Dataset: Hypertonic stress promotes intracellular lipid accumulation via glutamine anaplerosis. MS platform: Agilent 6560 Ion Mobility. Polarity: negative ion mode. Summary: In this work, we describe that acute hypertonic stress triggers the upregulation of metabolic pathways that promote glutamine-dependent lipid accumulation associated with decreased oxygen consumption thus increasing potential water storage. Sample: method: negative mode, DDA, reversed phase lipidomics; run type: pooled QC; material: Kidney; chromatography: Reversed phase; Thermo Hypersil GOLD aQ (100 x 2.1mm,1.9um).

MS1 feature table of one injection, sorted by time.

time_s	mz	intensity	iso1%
1040	653.0371	3.7e3	-
1041	787.0407	4.0e3	-
1041	555.0208	3.7e3	-
1041	631.0262	3.7e3	-
1041	875.0531	3.6e3	-
1041	509.0182	3.6e3	-
1041	481.0141	3.5e3	-
1041	437.0161	4.4e3	-
1041	679.0372	3.8e3	-
1041	643.0400	3.7e3	-
1041	551.0229	3.7e3	-
1041	305.0057	3.5e3	-
1041	635.0296	3.5e3	-
1042	661.6861	4.6e3	-
1042	501.0257	4.2e3	-
1042	613.0319	4.1e3	-
1043	1025.8220	6.4e3	68
1043	286.9982	3.9e3	-
1043	395.0052	3.7e3	-
1043	435.0127	3.8e3	-
1044	1475.9928	5.5e3	99
1044	259.1184	4.5e3	-
1044	577.0285	4.1e3	-
1044	403.0157	4.1e3	-
1044	1386.9514	4.3e3	-
1044	415.0172	3.7e3	-
1046	659.0354	4.1e3	-
1046	349.0079	3.7e3	-
1046	271.1909	3.7e3	-
1047	273.1341	4.3e3	-
1048	313.0785	4.8e3	-
1049	1385.9472	5.5e3	-
1049	1411.9618	4.0e3	-
1049	239.0591	6.5e3	-
1049	621.0346	3.7e3	-
1050	447.0215	3.9e3	-
1050	703.0422	3.8e3	-
1051	787.0503	3.8e3	-
1051	501.0224	3.7e3	-
1051	719.0358	3.6e3	-
1051	848.6738	1.0e4	59
1051	537.0234	4.3e3	-
1051	547.0205	4.1e3	-
1051	559.0262	4.1e3	-
1051	695.0344	3.9e3	-
1051	645.0359	3.9e3	-
1051	705.0395	3.8e3	-
1051	389.0111	3.7e3	-
1051	973.0613	3.5e3	-
1052	301.0068	4.7e3	-
1052	691.0349	4.6e3	-
1052	491.0204	4.5e3	-
1052	399.0106	4.2e3	-
1052	565.0264	4.2e3	-
1052	681.0375	3.9e3	-
1052	264.9949	3.7e3	-
1052	345.0025	3.7e3	-
1052	441.0049	4.2e3	-
1052	477.0191	3.9e3	-
1052	276.9959	3.6e3	-
1052	254.9874	3.6e3	-
1052	517.0196	3.6e3	-
1052	509.0256	3.6e3	-
1053	593.4092	9.4e3	-
1053	471.0180	4.1e3	-
1053	821.0487	4.0e3	-
1053	395.0106	3.9e3	-
1053	655.0349	3.8e3	-
1053	851.0503	3.8e3	-
1053	361.0077	3.6e3	-
1053	879.0556	3.6e3	-
1053	230.9879	4.6e3	-
1053	593.0304	4.3e3	-
1053	359.0027	4.2e3	-
1053	665.0322	3.8e3	-
1053	323.0082	3.7e3	-
1054	423.0101	4.7e3	-
1054	619.0305	4.4e3	-
1054	643.0334	4.1e3	-
1054	379.0003	3.8e3	-
1054	435.0151	3.7e3	-
1054	813.0503	3.6e3	-
1054	286.9942	3.6e3	-
1054	427.0125	3.5e3	-
1054	481.0090	4.6e3	-
1054	693.0377	4.2e3	-
1054	541.0272	3.9e3	-
1054	871.0550	3.8e3	-
1054	567.0257	3.6e3	-
1054	957.0598	3.5e3	-
1055	397.0141	4.0e3	-
1055	627.0318	3.9e3	-
1055	783.0461	3.7e3	-
1055	513.0172	3.6e3	-
1055	815.0456	3.5e3	-
1055	791.0428	3.5e3	-
1056	699.4792	5.6e3	-
1056	280.9986	5.0e3	-
1056	701.0356	4.0e3	-
1056	567.0204	3.8e3	-
